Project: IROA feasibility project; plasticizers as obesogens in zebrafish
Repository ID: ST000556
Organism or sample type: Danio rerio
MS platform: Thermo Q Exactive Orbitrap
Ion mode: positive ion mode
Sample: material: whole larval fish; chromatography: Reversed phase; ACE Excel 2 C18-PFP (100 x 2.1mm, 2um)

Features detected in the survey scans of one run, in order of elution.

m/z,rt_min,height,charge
186.149,10.00,5.5e4,-
169.122,10.01,1.8e5,-
327.192,10.01,1.2e5,1
175.536,10.01,1.0e5,-
221.093,10.01,8.4e4,-
120.056,10.01,6.7e4,-
377.078,10.01,5.9e4,-
379.117,10.01,5.1e4,-
313.175,10.01,4.6e4,-
172.057,10.01,2.3e5,2
131.031,10.01,2.1e5,-
248.052,10.01,2.0e5,-
132.512,10.01,1.5e5,-
194.052,10.01,1.4e5,-
401.101,10.01,1.3e5,1
159.530,10.01,1.2e5,-
118.065,10.01,1.2e5,-
366.085,10.01,8.3e4,-
323.054,10.01,7.2e4,-
563.259,10.01,5.9e4,-
131.523,10.01,5.4e4,-
152.036,10.01,5.3e4,-
98.097,10.01,4.8e4,-
107.049,10.01,2.4e5,1
152.561,10.01,2.0e5,2
139.018,10.01,1.9e5,-
150.523,10.01,1.8e5,2
201.055,10.01,1.8e5,-
357.574,10.01,1.6e5,2
882.334,10.01,1.6e5,1
385.606,10.01,1.5e5,2
141.518,10.01,1.5e5,-
273.075,10.01,1.5e5,-
585.240,10.01,1.4e5,1
320.088,10.01,1.4e5,-
91.054,10.01,1.4e5,-
413.639,10.01,1.3e5,2
164.069,10.01,1.2e5,2
113.036,10.01,1.2e5,-
121.065,10.01,1.2e5,-
77.038,10.01,1.0e5,-
501.155,10.01,9.9e4,-
164.028,10.01,8.5e4,-
265.082,10.01,6.9e4,-
143.555,10.01,6.1e4,-
261.055,10.01,6.0e4,-
489.081,10.01,5.8e4,-
238.143,10.01,4.8e4,-
607.223,10.02,3.5e5,1
111.541,10.02,3.4e5,-
88.023,10.02,2.8e5,-
305.045,10.02,2.4e5,1
361.105,10.02,1.7e5,-
326.096,10.02,1.5e5,1
346.069,10.02,1.4e5,1
208.060,10.02,1.4e5,-
402.131,10.02,1.1e5,-
108.536,10.02,9.8e4,-
582.235,10.02,9.0e4,2
445.090,10.02,7.5e4,-
441.671,10.02,6.9e4,-
629.204,10.02,6.4e4,1
160.550,10.02,2.1e5,2
601.208,10.02,1.7e5,1
143.031,10.02,8.8e4,-
165.550,10.02,5.1e4,2
168.535,10.02,4.9e4,-
200.164,10.03,9.8e4,-
84.057,10.03,5.5e4,-
205.097,10.03,4.8e4,-
151.112,10.03,1.7e5,-
83.517,10.03,7.0e4,-
252.156,10.04,1.4e5,1
133.101,10.04,6.2e4,-
113.017,10.04,5.6e4,-
212.164,10.04,1.4e5,1
209.115,10.04,7.2e4,-
73.532,10.04,5.8e4,-
230.175,10.04,2.7e5,1
89.507,10.04,1.7e5,-
155.107,10.05,1.5e5,1
187.133,10.05,6.4e4,-
116.071,10.06,5.2e4,-
162.076,10.06,1.9e5,1
89.507,10.07,1.8e5,-
83.517,10.07,7.2e4,-
223.169,10.07,1.4e5,1
263.162,10.07,1.4e5,1
90.521,10.07,4.7e4,-
216.195,10.08,1.2e5,1
238.178,10.08,9.7e4,-
103.037,10.08,7.3e4,-
353.221,10.08,6.2e4,1
102.006,10.08,9.6e4,-
90.504,10.08,7.6e4,-
73.532,10.09,6.3e4,-
92.522,10.09,3.3e5,-
237.109,10.09,9.5e4,-
307.091,10.10,7.0e4,-
90.507,10.10,7.6e4,-
83.037,10.10,5.5e4,-
385.183,10.11,6.0e4,1
186.019,10.11,7.1e4,-
377.185,10.11,1.8e5,1
73.532,10.13,7.1e4,-
225.112,10.13,6.3e4,-
90.549,10.13,7.7e4,-
295.152,10.13,6.3e4,1
162.076,10.15,1.4e5,-
83.517,10.15,7.5e4,-
89.507,10.15,1.7e5,-
323.145,10.17,1.4e5,1
353.156,10.17,4.6e4,1
279.205,10.17,1.2e5,1
257.221,10.17,8.5e4,-
311.146,10.18,1.6e5,1
83.517,10.18,7.0e4,-
213.146,10.19,2.9e5,1
191.164,10.19,2.4e5,1
381.187,10.19,5.5e4,1
82.022,10.20,1.9e5,-
99.014,10.23,6.5e4,-
89.507,10.24,1.6e5,-
369.189,10.24,7.6e4,1
171.138,10.24,5.4e4,-
102.006,10.25,1.0e5,-
83.517,10.25,7.6e4,-
90.503,10.25,7.5e4,-
73.532,10.25,7.0e4,-
99.014,10.25,5.9e4,-
349.257,10.25,4.9e4,-
90.507,10.25,6.7e4,-
82.022,10.26,1.8e5,-
337.161,10.26,5.9e4,-
313.162,10.26,5.0e4,1
152.947,10.29,5.6e4,-
99.014,10.29,5.4e4,-
295.151,10.30,5.1e4,1
221.092,10.30,6.5e4,-
89.507,10.32,1.7e5,-
102.062,10.32,9.0e4,-
165.091,10.32,5.2e4,-
83.517,10.33,7.8e4,-
102.061,10.33,1.1e5,-
90.548,10.33,7.5e4,-
119.086,10.33,7.4e4,1
500.379,10.36,1.0e5,1
73.532,10.36,6.1e4,-
211.133,10.36,4.6e4,-
227.128,10.37,6.1e4,-
353.155,10.37,4.6e4,1
82.022,10.37,2.0e5,-
90.507,10.37,6.7e4,-
317.149,10.39,4.9e4,-
381.188,10.40,8.3e4,1
427.264,10.40,7.6e4,1
277.128,10.40,6.9e4,-
342.137,10.40,4.9e4,-
387.274,10.40,7.8e4,-
88.023,10.41,1.7e5,-
291.217,10.41,1.5e5,1
308.243,10.41,7.1e4,-
311.146,10.41,1.5e5,1
313.199,10.41,1.1e5,1
109.042,10.41,5.5e4,-
73.532,10.42,6.3e4,-
417.334,10.44,4.9e4,1
497.296,10.44,4.8e4,1
89.507,10.45,1.6e5,-
217.143,10.45,1.8e5,1
199.133,10.45,1.2e5,1
169.075,10.45,1.0e5,2
90.506,10.45,5.4e4,-
123.080,10.46,1.8e5,-
89.507,10.46,1.5e5,-
369.189,10.46,1.4e5,1
181.122,10.46,7.5e4,1
237.109,10.46,7.2e4,-
222.119,10.48,6.2e4,2
427.264,10.48,3.0e5,1
405.285,10.48,1.7e5,1
242.632,10.49,6.9e4,2
229.143,10.49,6.8e4,-
147.062,10.51,5.0e4,-
173.117,10.51,4.8e4,-
155.106,10.51,2.7e5,1
95.044,10.52,1.1e5,-
387.274,10.52,1.1e5,1
83.517,10.52,7.7e4,-
99.014,10.52,6.2e4,-
89.507,10.53,1.6e5,-
90.507,10.53,6.3e4,-
102.006,10.54,1.0e5,-
90.503,10.54,6.9e4,-
82.022,10.54,1.9e5,-
73.532,10.54,7.6e4,-
123.049,10.56,1.3e5,-
369.189,10.56,1.1e5,1
119.086,10.56,7.0e4,-
121.065,10.56,4.6e4,-
82.022,10.57,1.6e5,-
89.507,10.57,1.5e5,-
88.023,10.58,1.7e5,-
83.517,10.58,7.6e4,-
88.076,10.58,2.1e5,-
182.599,10.58,9.5e4,-
289.247,10.58,5.7e4,-
90.549,10.59,6.9e4,-
162.086,10.59,6.1e4,-
90.507,10.59,6.2e4,-
301.163,10.59,4.8e4,-
89.507,10.60,1.6e5,-
222.119,10.60,8.2e4,2
387.274,10.60,1.7e5,1
405.284,10.60,1.1e5,1
422.311,10.60,6.0e4,1
242.632,10.60,5.9e4,2
323.145,10.61,2.2e5,1
195.137,10.61,5.9e4,-
235.130,10.62,9.9e4,1
230.174,10.62,8.4e4,-
311.146,10.62,6.4e4,1
73.532,10.62,6.1e4,-
318.189,10.62,8.0e4,1
213.148,10.62,7.9e4,1
82.022,10.63,1.7e5,-
209.154,10.64,1.0e5,1
89.507,10.64,1.6e5,-
153.091,10.65,5.7e4,-
156.042,10.67,1.5e5,1
89.507,10.67,1.4e5,-
90.506,10.67,5.8e4,-
601.187,10.67,5.7e4,1
385.182,10.67,5.7e4,-
155.143,10.67,4.7e4,-
215.127,10.68,5.0e4,-
237.087,10.68,7.6e4,1
82.022,10.70,1.7e5,-
89.507,10.70,1.5e5,-
90.550,10.70,5.7e4,-
149.059,10.71,6.4e4,-
90.506,10.71,6.1e4,-
102.061,10.71,9.4e4,-
236.161,10.71,5.1e4,-
381.188,10.72,5.6e4,1
199.180,10.73,6.9e4,-
106.029,10.73,5.2e4,-
82.022,10.73,1.8e5,-
89.507,10.73,1.4e5,-
327.140,10.73,7.7e4,1
193.974,10.74,5.6e4,-
102.062,10.74,9.2e4,-
558.418,10.75,9.8e4,-
201.148,10.75,5.9e4,-
82.022,10.77,1.8e5,-
227.164,10.77,6.4e4,-
243.158,10.77,5.0e4,-
83.517,10.78,6.6e4,-
104.532,10.78,4.6e4,-
311.146,10.79,9.3e4,1
82.537,10.79,3.4e5,-
90.548,10.79,6.8e4,-
151.112,10.80,5.4e4,-
89.507,10.80,1.4e5,-
327.141,10.81,1.8e5,1
365.192,10.82,5.2e4,1
102.007,10.82,9.8e4,-
339.140,10.83,1.3e5,1
90.507,10.87,6.1e4,-
84.064,10.87,1.3e5,-
98.984,10.88,9.8e4,-
317.149,10.88,2.4e5,1
127.056,10.88,2.2e5,-
261.087,10.88,1.3e5,-
127.571,10.88,8.4e4,-
507.266,10.88,2.4e5,1
148.549,10.88,2.3e5,-
276.118,10.88,2.1e5,1
255.065,10.88,1.5e5,1
193.584,10.88,9.9e4,-
131.084,10.88,7.9e4,-
501.245,10.88,6.0e4,1
228.195,10.88,5.8e4,-
118.566,10.88,5.1e4,-
277.211,10.88,4.9e4,-
124.052,10.89,3.6e5,-
169.063,10.89,2.9e5,2
115.047,10.89,2.6e5,-
136.062,10.89,2.3e5,-
199.108,10.89,2.1e5,1
215.578,10.89,2.0e5,2
106.041,10.89,1.6e5,-
147.570,10.89,1.3e5,-
157.555,10.89,1.2e5,-
529.249,10.89,7.3e4,-
83.517,10.89,7.1e4,-
171.589,10.89,6.8e4,-
134.540,10.89,6.6e4,-
79.018,10.89,3.5e5,-
311.127,10.89,1.9e5,1
352.154,10.89,1.0e5,-
296.091,10.89,7.3e4,-
334.186,10.89,6.9e4,-
185.153,10.90,7.6e4,-
88.023,10.90,1.9e5,-
467.093,10.90,5.7e4,1
102.007,10.90,8.7e4,-
178.112,10.90,6.6e4,-
99.014,10.90,4.9e4,-
369.189,10.91,1.1e5,1
102.060,10.92,9.2e4,-
83.517,10.92,6.9e4,-
92.522,10.93,2.6e5,-
89.507,10.93,1.4e5,-
90.507,10.93,5.3e4,-
239.127,10.93,5.3e4,-
261.109,10.94,1.5e5,1
163.075,10.94,6.2e4,-
98.984,10.94,1.1e5,-
102.006,10.94,9.4e4,-
83.517,10.94,6.6e4,-
82.537,10.96,3.2e5,-
268.225,10.96,2.4e5,1
226.127,10.96,2.1e5,2
163.111,10.96,8.1e4,-
139.111,10.96,6.3e4,-
207.136,10.96,5.5e4,-
348.274,10.96,5.5e4,1
205.614,10.97,3.4e5,2
353.228,10.97,3.3e5,1
313.236,10.97,2.8e5,1
185.153,10.97,7.9e4,1
387.274,10.98,6.3e4,-
90.507,10.98,5.2e4,-
82.022,10.98,1.8e5,-
366.283,10.99,1.1e5,1
166.112,10.99,4.6e4,-
202.216,11.00,3.2e5,1
385.183,11.00,1.0e5,1
213.148,11.00,9.1e4,1
371.239,11.00,6.4e4,1
349.257,11.00,5.4e4,-
231.158,11.01,1.6e5,1
253.104,11.01,7.5e4,-
176.083,11.01,6.4e4,2
327.141,11.02,2.3e5,1
89.507,11.02,1.4e5,-
83.517,11.03,6.2e4,-
369.189,11.04,5.1e4,1
90.507,11.05,6.7e4,-
261.109,11.06,2.9e5,1
341.157,11.06,5.8e4,-
239.127,11.06,1.1e5,1
163.075,11.06,6.4e4,-
102.006,11.06,8.9e4,-
89.507,11.07,1.3e5,-
163.039,11.07,8.0e4,-
102.063,11.07,7.6e4,-
90.550,11.07,5.2e4,-
348.275,11.08,6.1e4,1
353.228,11.08,3.6e5,1
205.614,11.08,3.6e5,2
313.236,11.08,3.5e5,1
295.227,11.08,2.6e5,1
226.127,11.08,1.8e5,2
322.186,11.08,7.6e4,-
385.183,11.09,1.8e5,1
343.114,11.09,5.2e4,-
405.285,11.09,1.8e5,-
387.274,11.09,6.2e4,1
427.264,11.10,4.0e5,1
192.138,11.10,1.4e5,1
222.119,11.10,7.3e4,-
243.158,11.10,5.0e4,-
195.174,11.11,3.0e5,1
235.166,11.11,2.3e5,1
177.164,11.11,1.5e5,1
343.187,11.11,4.9e4,-
199.169,11.12,8.5e4,1
616.460,11.12,7.5e4,1
83.517,11.12,5.8e4,-
79.018,11.13,3.0e5,-
181.086,11.13,6.5e4,-
215.164,11.13,6.4e4,-
237.146,11.13,6.3e4,-
73.532,11.13,5.7e4,-
197.153,11.13,5.0e4,-
293.171,11.13,9.0e4,1
151.148,11.13,7.7e4,1
169.159,11.13,6.4e4,-
102.061,11.14,9.0e4,-
253.081,11.15,7.5e4,-
89.507,11.15,1.4e5,-
311.145,11.15,1.1e5,-
90.503,11.16,5.5e4,-
169.533,11.16,8.8e4,2
160.527,11.16,7.8e4,2
181.041,11.17,2.3e5,2
99.055,11.17,1.1e5,-
224.063,11.17,6.7e4,-
